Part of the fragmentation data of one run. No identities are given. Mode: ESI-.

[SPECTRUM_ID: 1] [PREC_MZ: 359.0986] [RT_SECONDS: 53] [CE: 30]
|MZ|Relative intensity|
|---|---|
|135.045|100|
END

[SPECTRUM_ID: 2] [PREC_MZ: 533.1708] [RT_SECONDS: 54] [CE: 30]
|MZ|Relative intensity|
|---|---|
|191.055|100|
END

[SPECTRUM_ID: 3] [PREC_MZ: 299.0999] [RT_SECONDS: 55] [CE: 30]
|MZ|Relative intensity|
|---|---|
|126.905|100|
END

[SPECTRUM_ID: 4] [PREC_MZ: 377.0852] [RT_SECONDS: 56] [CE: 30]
|MZ|Relative intensity|
|---|---|
|185.019|100|
END

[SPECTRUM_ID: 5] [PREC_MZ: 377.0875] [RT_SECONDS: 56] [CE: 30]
|MZ|Relative intensity|
|---|---|
|185.022|100|
END

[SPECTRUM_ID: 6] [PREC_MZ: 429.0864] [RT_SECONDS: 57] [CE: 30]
|MZ|Relative intensity|
|---|---|
|191.056|100|
END

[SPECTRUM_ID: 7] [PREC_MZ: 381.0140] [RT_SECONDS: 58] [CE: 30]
|MZ|Relative intensity|
|---|---|
|168.007|60|
|169.012|34|
|301.057|100|
END

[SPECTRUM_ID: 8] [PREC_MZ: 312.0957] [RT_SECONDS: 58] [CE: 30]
|MZ|Relative intensity|
|---|---|
|134.047|100|
END

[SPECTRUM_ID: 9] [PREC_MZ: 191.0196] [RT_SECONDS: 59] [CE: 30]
|MZ|Relative intensity|
|---|---|
|111.009|100|
END

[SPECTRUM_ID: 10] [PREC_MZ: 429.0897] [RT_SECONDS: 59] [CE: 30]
|MZ|Relative intensity|
|---|---|
|127.041|9|
|191.056|100|
END

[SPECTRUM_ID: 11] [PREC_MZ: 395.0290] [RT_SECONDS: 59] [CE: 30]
|MZ|Relative intensity|
|---|---|
|153.018|100|
|241.002|60|
|263.338|28|
END

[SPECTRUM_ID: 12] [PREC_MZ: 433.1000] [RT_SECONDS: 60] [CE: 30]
|MZ|Relative intensity|
|---|---|
|168.007|100|
|433.102|33|
END

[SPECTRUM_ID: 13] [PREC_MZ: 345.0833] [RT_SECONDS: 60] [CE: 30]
|MZ|Relative intensity|
|---|---|
|135.596|7|
|137.024|100|
END

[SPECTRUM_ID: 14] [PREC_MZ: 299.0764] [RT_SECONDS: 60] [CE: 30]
|MZ|Relative intensity|
|---|---|
|126.904|100|
|137.025|45|
END

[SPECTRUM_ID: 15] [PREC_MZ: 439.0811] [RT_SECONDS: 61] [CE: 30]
|MZ|Relative intensity|
|---|---|
|110.200|100|
|157.708|44|
END

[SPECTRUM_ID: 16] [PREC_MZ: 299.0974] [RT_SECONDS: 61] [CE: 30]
|MZ|Relative intensity|
|---|---|
|126.905|100|
END

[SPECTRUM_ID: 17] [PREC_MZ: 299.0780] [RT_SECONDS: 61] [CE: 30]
|MZ|Relative intensity|
|---|---|
|126.904|100|
END

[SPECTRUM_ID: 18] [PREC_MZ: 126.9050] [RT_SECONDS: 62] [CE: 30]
|MZ|Relative intensity|
|---|---|
|126.905|100|
END

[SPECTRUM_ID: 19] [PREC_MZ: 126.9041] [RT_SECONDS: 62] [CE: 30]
|MZ|Relative intensity|
|---|---|
|126.906|100|
END

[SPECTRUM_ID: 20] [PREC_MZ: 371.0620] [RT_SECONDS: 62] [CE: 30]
|MZ|Relative intensity|
|---|---|
|135.045|45|
|173.044|45|
|191.056|100|
END

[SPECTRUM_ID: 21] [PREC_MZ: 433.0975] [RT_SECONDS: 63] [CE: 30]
|MZ|Relative intensity|
|---|---|
|168.006|100|
|433.100|89|
END

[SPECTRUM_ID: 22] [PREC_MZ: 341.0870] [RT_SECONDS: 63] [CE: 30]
|MZ|Relative intensity|
|---|---|
|161.024|100|
END

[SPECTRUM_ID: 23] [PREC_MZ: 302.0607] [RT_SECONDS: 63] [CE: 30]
|MZ|Relative intensity|
|---|---|
|169.012|100|
END

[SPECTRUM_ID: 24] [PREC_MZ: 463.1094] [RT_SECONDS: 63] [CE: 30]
|MZ|Relative intensity|
|---|---|
|168.005|100|
|265.083|76|
END

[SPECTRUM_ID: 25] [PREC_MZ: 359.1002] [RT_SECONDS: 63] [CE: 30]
|MZ|Relative intensity|
|---|---|
|135.045|100|
END

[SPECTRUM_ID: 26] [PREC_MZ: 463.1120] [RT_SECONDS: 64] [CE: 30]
|MZ|Relative intensity|
|---|---|
|168.005|100|
END

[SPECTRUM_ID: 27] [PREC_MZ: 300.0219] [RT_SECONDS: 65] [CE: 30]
|MZ|Relative intensity|
|---|---|
|162.913|100|
END

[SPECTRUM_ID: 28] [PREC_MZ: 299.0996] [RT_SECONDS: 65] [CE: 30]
|MZ|Relative intensity|
|---|---|
|126.905|100|
|137.024|39|
END

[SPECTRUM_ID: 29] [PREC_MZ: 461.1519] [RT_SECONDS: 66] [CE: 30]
|MZ|Relative intensity|
|---|---|
|415.147|100|
END

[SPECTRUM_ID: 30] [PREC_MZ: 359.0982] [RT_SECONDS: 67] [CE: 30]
|MZ|Relative intensity|
|---|---|
|135.045|100|
END

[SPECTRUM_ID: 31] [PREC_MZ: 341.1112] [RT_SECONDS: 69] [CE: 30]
|MZ|Relative intensity|
|---|---|
|131.996|80|
|133.029|62|
|161.024|100|
END

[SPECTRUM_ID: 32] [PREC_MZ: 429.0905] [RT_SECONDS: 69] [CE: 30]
|MZ|Relative intensity|
|---|---|
|191.056|100|
END

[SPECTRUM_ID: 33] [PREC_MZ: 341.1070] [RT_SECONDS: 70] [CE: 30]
|MZ|Relative intensity|
|---|---|
|133.030|27|
|161.024|100|
END

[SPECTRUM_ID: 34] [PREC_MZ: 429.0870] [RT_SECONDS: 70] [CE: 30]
|MZ|Relative intensity|
|---|---|
|191.055|100|
END

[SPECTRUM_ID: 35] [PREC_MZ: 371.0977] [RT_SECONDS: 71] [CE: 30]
|MZ|Relative intensity|
|---|---|
|119.149|100|
END

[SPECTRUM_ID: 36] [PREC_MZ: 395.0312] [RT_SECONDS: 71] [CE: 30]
|MZ|Relative intensity|
|---|---|
|109.028|100|
END

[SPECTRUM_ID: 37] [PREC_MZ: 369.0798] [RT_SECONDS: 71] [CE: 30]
|MZ|Relative intensity|
|---|---|
|135.046|100|
|207.050|72|
END

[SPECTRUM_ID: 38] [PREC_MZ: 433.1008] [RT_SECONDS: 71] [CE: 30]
|MZ|Relative intensity|
|---|---|
|149.992|17|
|168.005|100|
|433.098|42|
END

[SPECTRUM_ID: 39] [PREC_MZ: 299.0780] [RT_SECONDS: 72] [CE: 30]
|MZ|Relative intensity|
|---|---|
|126.904|100|
END

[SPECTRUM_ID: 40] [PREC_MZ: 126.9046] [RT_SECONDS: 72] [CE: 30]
|MZ|Relative intensity|
|---|---|
|126.905|100|
END

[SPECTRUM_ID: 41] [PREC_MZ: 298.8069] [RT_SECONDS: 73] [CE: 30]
|MZ|Relative intensity|
|---|---|
|126.905|100|
END

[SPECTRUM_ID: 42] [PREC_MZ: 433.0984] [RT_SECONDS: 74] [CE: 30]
|MZ|Relative intensity|
|---|---|
|168.006|100|
|433.099|54|
END

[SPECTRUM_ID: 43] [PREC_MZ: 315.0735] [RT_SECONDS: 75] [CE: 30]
|MZ|Relative intensity|
|---|---|
|108.022|100|
END

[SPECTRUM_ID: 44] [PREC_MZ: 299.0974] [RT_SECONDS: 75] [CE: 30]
|MZ|Relative intensity|
|---|---|
|126.905|100|
END

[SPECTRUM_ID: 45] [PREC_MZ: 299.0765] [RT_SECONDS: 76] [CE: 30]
|MZ|Relative intensity|
|---|---|
|126.904|85|
|137.024|100|
END

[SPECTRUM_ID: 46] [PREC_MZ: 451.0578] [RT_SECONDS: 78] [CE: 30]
|MZ|Relative intensity|
|---|---|
|179.036|100|
|191.058|66|
END

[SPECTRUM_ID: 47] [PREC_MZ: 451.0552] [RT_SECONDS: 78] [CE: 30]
|MZ|Relative intensity|
|---|---|
|191.055|100|
END

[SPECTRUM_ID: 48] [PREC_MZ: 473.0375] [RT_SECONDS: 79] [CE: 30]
|MZ|Relative intensity|
|---|---|
|179.035|83|
|182.217|31|
|191.033|35|
|191.056|100|
END

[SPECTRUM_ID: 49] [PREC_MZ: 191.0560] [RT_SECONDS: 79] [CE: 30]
|MZ|Relative intensity|
|---|---|
|141.835|100|
END

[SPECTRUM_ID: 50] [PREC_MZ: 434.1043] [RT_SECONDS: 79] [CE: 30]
|MZ|Relative intensity|
|---|---|
|168.006|100|
|169.009|37|
END

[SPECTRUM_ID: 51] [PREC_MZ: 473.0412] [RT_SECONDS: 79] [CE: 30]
|MZ|Relative intensity|
|---|---|
|191.056|100|
|375.068|76|
END

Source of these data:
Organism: Ipomoea batatas
Mass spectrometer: Shimadzu LCMS-9030
Strain: Atacama
Method: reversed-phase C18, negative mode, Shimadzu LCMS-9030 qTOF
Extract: 80% methanol
Material: leaves
Sample: chromatography: Reversed phase; Shim pack Velox C18 (100 x 2.1 mm, 2.7 um)
Project: Metabolomic profiles of sweet potato (Ipomoea batatas) cultivars: Insights into biochemical differences
